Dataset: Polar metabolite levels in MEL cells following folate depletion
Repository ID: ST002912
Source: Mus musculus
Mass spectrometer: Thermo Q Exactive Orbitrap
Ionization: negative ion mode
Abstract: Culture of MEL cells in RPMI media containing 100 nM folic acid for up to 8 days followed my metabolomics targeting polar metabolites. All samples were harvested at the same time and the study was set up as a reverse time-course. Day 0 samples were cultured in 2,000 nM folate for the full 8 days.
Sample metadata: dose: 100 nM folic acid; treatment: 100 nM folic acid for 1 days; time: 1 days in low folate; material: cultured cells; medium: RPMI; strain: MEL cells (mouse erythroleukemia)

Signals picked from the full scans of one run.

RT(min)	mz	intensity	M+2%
4.82	110.976	9.8e4	-
4.82	314.031	7.9e4	-
4.82	243.052	6.9e4	-
4.82	350.038	4.3e4	-
4.82	213.150	3.9e4	-
4.82	320.956	3.7e4	-
4.82	311.151	3.4e4	-
4.82	275.168	3.1e4	-
4.84	307.156	3.2e4	-
4.84	215.093	3.1e4	-
4.84	323.151	3.1e4	-
4.84	166.015	2.3e4	-
4.87	96.978	4.7e5	-
4.87	115.004	1.8e5	-
4.87	147.046	1.1e5	-
4.87	219.015	8.3e4	-
4.87	124.041	5.4e4	-
4.87	127.040	3.1e4	-
4.87	279.125	3.0e4	-
4.87	151.040	2.9e4	-
4.87	207.140	2.8e4	-
4.87	252.074	2.6e4	-
4.89	154.948	1.1e5	-
4.89	194.940	1.1e5	-
4.89	190.073	1.0e5	-
4.89	344.148	8.8e4	-
4.89	233.925	6.2e4	-
4.89	257.240	5.7e4	-
4.89	176.104	5.5e4	-
4.89	295.997	4.7e4	-
4.89	204.065	3.5e4	-
4.89	226.109	3.3e4	-
4.89	322.078	2.9e4	-
4.89	204.089	2.9e4	-
4.89	239.093	2.7e4	-
4.89	200.174	2.6e4	-
4.89	129.031	2.6e4	-
4.89	129.039	2.3e4	-
4.92	106.041	3.6e5	-
4.92	107.037	2.3e5	-
